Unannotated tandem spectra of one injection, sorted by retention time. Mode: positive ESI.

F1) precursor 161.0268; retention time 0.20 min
84.076  66
84.955  72
87.988  57
99.942  76
100.988  82
105.029  69
125.977  101
128.014  60
130.014  60
133.030  400
133.096  63
136.951  98
144.989  76
151.020  82
151.051  132
158.003  145
161.026  999

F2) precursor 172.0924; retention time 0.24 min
84.932  22
97.076  24
100.996  29
103.026  35
109.071  27
114.051  70
116.070  93
128.101  25
131.029  52
143.993  35
146.994  31
147.026  34
149.043  32
155.026  62
169.046  39
170.031  46
172.093  999

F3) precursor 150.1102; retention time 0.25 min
85.025  11
88.071  22
98.972  11
103.059  8
105.022  7
122.059  7
128.021  19
129.960  7
132.082  14
132.099  109
133.102  9
137.024  7
146.026  7
150.110  999

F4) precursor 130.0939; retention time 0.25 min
83.046  19
84.039  209
112.083  591
113.086  37
119.016  18
121.015  22
128.018  22
130.094  999

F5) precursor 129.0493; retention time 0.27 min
76.046  62
82.068  56
84.040  221
97.987  38
101.058  40
109.062  34
112.082  290
119.009  52
129.049  999

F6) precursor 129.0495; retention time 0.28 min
84.037  214
84.075  70
110.974  70
112.083  498
115.084  126
129.050  999

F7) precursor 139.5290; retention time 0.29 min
83.042  166
99.029  184
99.931  72
107.053  90
108.063  81
121.036  999
125.017  85
126.027  175
128.021  211
137.025  121

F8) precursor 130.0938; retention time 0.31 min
84.040  68
88.070  42
99.037  29
112.084  749
113.088  86
118.998  31
130.094  999

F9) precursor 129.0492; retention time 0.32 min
84.039  272
100.024  10
102.046  14
105.068  9
112.082  90
129.049  999

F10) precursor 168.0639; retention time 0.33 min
84.957  50
95.010  34
95.046  38
96.042  107
103.035  55
106.060  63
106.929  42
107.043  52
108.041  52
122.058  48
124.037  59
126.046  59
126.987  50
134.040  50
143.031  84
143.996  84
144.988  46
149.077  38
150.055  105
151.037  36
152.031  50
155.978  36
160.085  59
162.967  50
168.063  999

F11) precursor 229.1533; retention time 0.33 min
85.025  38
89.021  40
105.031  38
107.043  37
113.961  43
116.048  32
120.083  35
130.047  37
131.972  50
142.067  52
142.087  78
149.058  87
150.062  37
158.972  37
160.986  32
163.037  63
170.082  99
171.031  46
172.063  40
176.984  104
180.037  47
181.996  35
182.051  49
184.096  46
186.067  35
190.029  47
192.058  40
198.067  40
199.996  49
204.977  89
206.998  55
207.051  34
210.152  34
213.042  34
222.886  34
229.155  999

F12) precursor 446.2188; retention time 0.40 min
132.075  54
132.099  999
133.105  263
134.045  57
149.060  68
150.060  51
152.053  190
153.062  144
163.034  82
183.053  88
195.027  57
233.074  133
233.981  51
234.081  116
249.048  57
268.081  79
268.161  62
269.107  71
279.045  62
284.080  57
287.064  79
287.109  59
290.137  57
311.256  93
315.021  79
330.998  65
337.106  108
338.106  125
341.103  57
345.081  59
350.080  68
353.019  79
379.097  68
389.166  65
398.976  82
415.936  54

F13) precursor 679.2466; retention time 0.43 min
201.100  43
289.015  32
333.115  31
337.105  569
338.115  90
349.947  39
365.063  71
365.136  999
366.144  144
432.966  33
449.097  43
464.024  32
520.006  39
531.972  34
597.661  33
643.344  39

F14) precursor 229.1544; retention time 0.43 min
90.948  78
105.029  63
113.018  66
120.017  78
121.030  85
123.041  66
124.079  66
135.001  87
139.013  71
141.004  52
142.088  49
145.026  52
145.928  45
149.057  221
156.061  49
163.025  80
166.078  38
173.067  63
177.058  49
181.949  113
184.059  150
188.983  52
189.977  56
196.017  42
200.005  59
203.000  47
204.953  120
206.010  47
207.007  103
210.050  40
210.147  75
211.089  49
225.032  66
227.012  42
229.151  999

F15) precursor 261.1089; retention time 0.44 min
115.074  57
149.055  65
150.963  55
162.998  55
170.035  68
173.005  85
176.989  74
185.020  63
186.028  74
190.935  63
198.054  57
200.973  65
205.010  65
209.087  65
215.970  65
216.101  63
219.050  52
234.010  85
235.000  63
242.075  134
246.124  104
261.108  999

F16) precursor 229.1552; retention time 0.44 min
97.022  36
113.963  51
126.087  42
134.971  57
146.951  34
149.057  95
150.060  53
152.019  40
157.993  80
166.043  47
182.051  66
183.065  47
184.062  49
187.062  83
194.054  49
198.077  49
200.043  53
201.970  49
205.021  42
205.985  47
207.013  72
207.056  72
209.008  47
209.060  53
211.091  36
212.046  38
229.154  999

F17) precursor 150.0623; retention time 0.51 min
98.972  93
105.010  88
105.030  242
105.959  126
106.032  143
114.050  88
127.965  137
132.000  121
150.061  999

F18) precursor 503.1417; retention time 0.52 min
91.035  83
135.941  67
149.048  58
163.086  83
189.064  74
220.055  106
249.083  67
251.056  80
260.050  96
271.045  58
273.061  58
287.069  74
304.982  96
309.046  58
309.064  70
324.035  70
325.071  86
327.040  122
332.061  83
334.089  86
337.102  77
341.081  176
346.051  86
357.112  61
361.268  64
370.123  83
373.055  61
386.930  83
388.998  70
403.966  96
409.007  64
445.044  74
455.015  74
473.061  102
500.509  70
503.139  999

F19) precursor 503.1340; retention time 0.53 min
127.018  70
144.058  86
149.064  58
189.068  54
212.996  90
215.025  67
221.050  64
224.988  61
229.990  61
232.950  77
246.143  74
246.986  64
251.077  67
259.126  86
262.049  64
263.015  61
287.030  150
288.058  118
288.996  58
289.059  64
292.962  77
299.041  74
306.102  67
306.970  128
311.036  64
323.088  70
337.100  125
341.085  163
357.042  122
358.075  58
360.129  83
366.816  77
389.108  112
397.082  61
418.934  74
503.137  999

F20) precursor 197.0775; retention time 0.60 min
95.049  93
120.046  68
131.961  68
150.986  122
151.032  219
153.012  122
154.960  74
162.986  55
164.997  93
172.989  87
173.998  74
177.945  90
179.106  61
180.066  84
181.058  106
183.041  106
187.974  84
190.957  116
190.996  126
197.076  999

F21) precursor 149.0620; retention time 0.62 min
105.027  999
107.021  300
110.982  160
116.028  250
134.044  200

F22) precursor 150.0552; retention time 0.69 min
105.030  999
107.949  295

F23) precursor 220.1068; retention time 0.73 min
75.019  36
81.036  40
82.056  44
95.057  103
105.029  119
115.038  48
121.058  54
130.942  63
157.032  44
157.086  38
163.029  57
163.045  69
175.116  75
176.119  999
177.117  94
179.001  55
185.079  33
190.953  42
201.054  40
208.985  40
216.005  42
220.108  503

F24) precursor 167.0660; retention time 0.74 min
84.953  252
102.966  56
105.026  46
120.075  41
123.042  59
127.074  37
133.029  74
134.034  59
138.087  39
143.967  52
143.991  48
144.061  74
152.036  72
162.004  102
167.067  999

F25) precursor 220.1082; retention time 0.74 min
94.060  130
95.052  116
95.067  86
105.031  66
132.065  86
140.100  47
141.057  102
147.087  63
154.933  63
155.016  63
172.945  63
173.023  63
176.117  999
177.122  146
178.125  58
182.962  61
185.083  97
195.027  99
198.056  58
202.949  61
209.075  69
217.189  66
220.104  378

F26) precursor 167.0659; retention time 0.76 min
84.954  115
105.031  144
120.076  60
124.084  52
131.000  44
133.029  79
143.993  68
151.034  52
152.038  52
164.013  36
167.066  999

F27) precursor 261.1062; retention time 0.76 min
79.049  112
169.046  67
183.027  64
183.058  102
195.064  86
197.012  67
217.081  83
231.136  74
233.912  93
261.110  999

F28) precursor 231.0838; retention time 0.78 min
115.069  806
136.918  903
154.036  645
155.004  645
162.956  645
163.050  612
179.008  548
180.975  838
190.984  516
191.128  741
199.047  709
209.985  806
213.077  677
215.072  774
218.068  870
231.083  999

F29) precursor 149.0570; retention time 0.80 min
105.031  150
130.003  53
132.003  24
149.058  999

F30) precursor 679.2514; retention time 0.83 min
157.044  45
164.921  43
222.046  35
318.848  45
321.051  45
337.108  561
338.105  149
348.972  33
365.016  31
365.137  999
365.196  43
366.138  219
367.141  39
367.323  48
373.913  33
379.035  31
390.440  68
391.947  33
394.962  46
408.916  43
428.932  58
430.939  50
440.492  43
466.919  39
474.402  45
486.896  35
490.372  48
500.902  37
509.905  35
520.953  45
525.631  50
547.209  45
563.828  75
580.872  39
604.804  52
643.279  50

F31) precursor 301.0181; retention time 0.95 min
149.981  74
159.075  58
169.017  71
169.047  47
172.949  63
185.080  107
186.088  307
187.084  58
190.139  69
202.087  63
205.014  60
205.038  85
221.057  999
222.057  200
223.059  123
239.111  63
296.088  58

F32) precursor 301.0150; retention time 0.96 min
141.159  31
142.939  34
146.971  35
171.009  32
186.088  165
187.091  92
204.012  64
204.033  61
220.010  39
221.057  999
222.061  178
223.058  231
224.060  32
255.048  38
261.147  35
264.916  35
267.049  31
282.104  31
299.098  36

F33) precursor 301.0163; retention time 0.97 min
183.063  35
185.084  100
186.087  138
204.029  43
221.057  999
222.062  197
223.060  227
301.017  113

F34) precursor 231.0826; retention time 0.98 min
96.074  78
140.065  66
143.975  66
163.025  78
164.921  87
172.132  116
185.080  173
189.067  91
190.965  124
196.983  116
197.009  103
209.049  128
221.050  95
225.987  91
228.976  91
231.079  999

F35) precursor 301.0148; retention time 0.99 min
185.081  49
186.086  254
187.089  58
221.057  999
222.059  95
223.055  159
277.914  31
301.012  88

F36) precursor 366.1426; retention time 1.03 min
151.035  92
157.079  88
166.908  60
169.055  60
173.065  71
185.085  131
210.087  64
230.112  74
233.082  497
234.093  74
243.059  102
243.105  81
281.072  60
287.057  120
320.048  56
322.839  95
339.162  74
364.332  67
366.144  999

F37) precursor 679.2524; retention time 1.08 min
241.157  34
298.990  43
337.103  466
337.159  39
338.127  49
365.138  999
366.139  128
381.030  31
407.985  39
423.956  80
463.041  34
483.127  31
485.955  39
486.975  43
488.945  48
526.076  46
549.970  44
557.893  36
665.840  44

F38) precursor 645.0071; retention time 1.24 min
105.030  211
149.056  577
239.089  211
257.033  211
301.070  211
311.050  189
331.173  200
332.150  222
334.097  289
337.054  200
337.111  178
342.924  344
350.116  200
354.907  266
371.932  366
400.786  222
411.006  189
467.689  178
484.512  244
494.839  178
496.028  200
529.989  233
550.914  322
569.005  211
591.749  178
614.857  178
622.021  222
645.008  999

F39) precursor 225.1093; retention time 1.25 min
98.975  83
105.029  140
122.101  73
141.962  179
155.968  57
162.089  54
166.157  70
184.967  156
196.046  118
196.951  61
202.979  93
206.078  112
208.097  105
209.828  51
225.109  999

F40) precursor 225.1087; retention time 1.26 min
109.101  91
140.967  72
143.105  62
151.097  88
154.943  98
155.979  104
167.068  82
173.043  118
178.057  95
179.068  78
184.984  104
196.046  78
201.963  55
206.076  209
207.060  91
207.151  65
209.037  59
218.965  65
223.122  55
225.108  999

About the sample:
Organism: Homo sapiens
Acquired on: maXis
Material: skin
Clinical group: healthy
Project: DrugMetabolism
Accession: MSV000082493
